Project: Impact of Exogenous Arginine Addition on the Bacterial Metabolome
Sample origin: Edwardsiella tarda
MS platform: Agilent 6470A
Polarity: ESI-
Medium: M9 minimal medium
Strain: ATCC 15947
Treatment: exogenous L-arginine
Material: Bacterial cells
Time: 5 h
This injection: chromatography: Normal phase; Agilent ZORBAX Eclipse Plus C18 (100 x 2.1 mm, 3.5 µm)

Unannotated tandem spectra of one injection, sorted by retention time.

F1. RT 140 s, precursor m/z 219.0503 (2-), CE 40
strong (>30%): 129.8661 99.9242 161.8562 189.8497 221.5810 103.9189 174.8625 128.8687
medium (5-30%): 201.8336 127.8693 184.8755 174.8783 160.8598 159.8586 172.9560 173.8772 100.9248 99.9179 84.5849 65.9813

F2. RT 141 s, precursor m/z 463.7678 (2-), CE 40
strong (>30%): 221.8059 267.2339 283.8002
medium (5-30%): 97.8321 441.7296 684.3053 86.3030 435.4543 85.9108 90.1796 234.7012 186.8170 129.6970 225.3615

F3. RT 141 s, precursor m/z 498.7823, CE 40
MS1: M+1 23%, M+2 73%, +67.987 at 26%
strong (>30%): 224.8165 218.2107 202.9029 218.2585 86.9016

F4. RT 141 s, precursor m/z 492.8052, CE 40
strong (>30%): 220.2664
medium (5-30%): 303.4458 196.7683 68.7687 93.3683 77.6676 73.2897 57.5856

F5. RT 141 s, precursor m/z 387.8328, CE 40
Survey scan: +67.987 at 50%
strong (>30%): 224.8163 99.9243 219.1315 334.7580 71.0955 155.1859 219.1785

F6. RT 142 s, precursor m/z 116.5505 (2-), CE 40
strong (>30%): 99.9246
medium (5-30%): 219.2358

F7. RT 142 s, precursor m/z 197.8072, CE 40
strong (>30%): 162.8381 197.8073 103.9189 160.8412
medium (5-30%): 122.8929 141.9114 123.9006 169.9065 87.9242 142.9455 114.9504 98.9556
weak (<5%): 61.9870 170.9409 108.9345 108.9136 103.9753 183.9117 141.9492 112.9841 154.9457 135.9008

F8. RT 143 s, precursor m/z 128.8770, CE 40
strong (>30%): 99.9243 128.8778 68.9968 85.0284 61.9872 115.9195 101.0224 90.9107 57.0175

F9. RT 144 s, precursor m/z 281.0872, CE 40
strong (>30%): 103.9188 224.8176 218.8688 134.8939 130.8878 262.8486 174.8772 118.1088 177.1205 66.9782 80.0045 99.9246

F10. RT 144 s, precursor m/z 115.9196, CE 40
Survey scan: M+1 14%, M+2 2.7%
strong (>30%): 99.9247 115.9197

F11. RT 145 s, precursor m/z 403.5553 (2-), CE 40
strong (>30%): 221.2957 267.2338 78.9579 134.0463
medium (5-30%): 152.9960 146.6415 70.3473

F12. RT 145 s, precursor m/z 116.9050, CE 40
strong (>30%): 99.9247
medium (5-30%): 100.9247 116.9013

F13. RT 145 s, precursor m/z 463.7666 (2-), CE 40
strong (>30%): 219.4684 267.2330 283.7999 219.4416
medium (5-30%): 595.3543 894.1541 93.3663 303.4454 84.1418 226.4482 72.7849

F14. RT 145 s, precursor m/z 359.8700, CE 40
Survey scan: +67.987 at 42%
strong (>30%): 220.3821
medium (5-30%): 255.4035 275.8520 194.0021 255.8310 100.2351 66.6617 128.4267 133.6015 123.2333

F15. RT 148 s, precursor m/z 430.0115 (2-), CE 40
strong (>30%): 78.9578 221.5783
medium (5-30%): 198.7401 365.6159 301.2538 71.7327 167.3928 432.6006 63.0655 61.2786

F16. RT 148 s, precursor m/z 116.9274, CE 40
strong (>30%): 116.9276
medium (5-30%): 99.9246
weak (<5%): 100.9247

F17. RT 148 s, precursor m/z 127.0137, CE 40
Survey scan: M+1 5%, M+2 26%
strong (>30%): 127.0135
medium (5-30%): 86.0234 100.0395
weak (<5%): 58.9092 84.0927 71.0215

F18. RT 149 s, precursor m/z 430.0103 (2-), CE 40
strong (>30%): 78.9578 223.7611
medium (5-30%): 223.7390 218.7220 224.9551

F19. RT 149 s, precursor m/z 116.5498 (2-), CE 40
strong (>30%): 99.9246
weak (<5%): 220.4710

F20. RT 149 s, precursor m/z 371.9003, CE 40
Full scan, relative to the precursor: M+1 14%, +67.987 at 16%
strong (>30%): 223.0428 235.9257 99.9247 103.9188 214.0070
medium (5-30%): 185.1316 201.9183 231.0185

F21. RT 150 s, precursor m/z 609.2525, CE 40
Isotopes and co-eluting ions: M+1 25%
strong (>30%): 128.0340 609.2482 390.0254 351.9976 137.9353 138.0219

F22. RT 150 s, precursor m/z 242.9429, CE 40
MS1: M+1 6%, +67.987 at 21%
strong (>30%): 174.9550 146.9600
medium (5-30%): 118.9653 122.8932 97.9501

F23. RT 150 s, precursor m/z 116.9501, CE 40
strong (>30%): 99.9246
medium (5-30%): 100.9247 116.9478

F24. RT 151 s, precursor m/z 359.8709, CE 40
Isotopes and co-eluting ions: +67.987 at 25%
strong (>30%): 218.2337 218.2065
medium (5-30%): 291.8814 64.9031 270.3128

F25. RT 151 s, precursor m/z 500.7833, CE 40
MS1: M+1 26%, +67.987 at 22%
strong (>30%): 352.8553 435.2613 170.0177 391.8353 241.0051 232.0979

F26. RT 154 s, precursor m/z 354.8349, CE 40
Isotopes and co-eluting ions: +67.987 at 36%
strong (>30%): 220.2539 222.8665
medium (5-30%): 266.8546 310.8454 231.1388 188.9577 79.1070

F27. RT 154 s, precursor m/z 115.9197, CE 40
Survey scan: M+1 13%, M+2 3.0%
strong (>30%): 115.9197 99.9247
weak (<5%): 73.0283

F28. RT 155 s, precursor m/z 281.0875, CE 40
strong (>30%): 150.0410 223.0943 103.9189 174.8779 235.9454 130.8878 226.0087
medium (5-30%): 134.8930 267.0370 221.0733 275.2062 205.0942

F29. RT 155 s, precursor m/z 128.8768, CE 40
strong (>30%): 99.9248 61.9871 68.9971 128.8774 115.9201 84.9842 113.9951 85.0284 71.0128
medium (5-30%): 100.9803 71.9981

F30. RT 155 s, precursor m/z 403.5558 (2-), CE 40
strong (>30%): 267.2327 219.6650 78.9578 134.0460 219.6390
medium (5-30%): 342.0039 162.4776 343.6666 64.7775 95.0282 64.7531 182.7983 70.5964 79.2220 60.9082 77.0452

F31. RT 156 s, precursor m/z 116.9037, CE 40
strong (>30%): 99.9246
medium (5-30%): 100.9248 73.0283

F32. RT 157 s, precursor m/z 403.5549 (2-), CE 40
strong (>30%): 219.7195 267.2336 78.9577
medium (5-30%): 74.8667 158.9239 107.9158 216.5454 135.5759 179.1629 139.5883 99.2257 100.6773

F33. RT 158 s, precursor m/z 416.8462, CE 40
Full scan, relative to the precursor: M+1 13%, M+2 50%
strong (>30%): 99.9245 202.9292 97.0363 237.2930

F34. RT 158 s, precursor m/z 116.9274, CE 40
strong (>30%): 116.9277
medium (5-30%): 99.9246
weak (<5%): 73.0283 100.9247

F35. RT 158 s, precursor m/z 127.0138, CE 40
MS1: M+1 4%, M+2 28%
strong (>30%): 127.0135
medium (5-30%): 71.0127 86.0237
weak (<5%): 82.9880 51.9692

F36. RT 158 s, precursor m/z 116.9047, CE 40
strong (>30%): 99.9247
medium (5-30%): 73.0283 100.9248

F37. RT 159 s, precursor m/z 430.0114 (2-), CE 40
strong (>30%): 78.9578 221.1707
medium (5-30%): 144.1137 390.2372 484.3842 235.4050 106.3464 99.1609 93.0928

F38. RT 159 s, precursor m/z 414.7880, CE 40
strong (>30%): 220.0364 220.0102 346.8015
medium (5-30%): 258.8234 118.8387 274.8185 294.3315 63.9040 189.0992

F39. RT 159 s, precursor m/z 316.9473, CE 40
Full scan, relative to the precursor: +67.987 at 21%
strong (>30%): 99.9244 224.8141 112.9844 220.0159 70.0470 179.1212 250.2346
medium (5-30%): 101.9263

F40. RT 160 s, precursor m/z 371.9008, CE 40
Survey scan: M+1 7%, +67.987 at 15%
strong (>30%): 221.2196 235.9263 103.9191
medium (5-30%): 221.2011
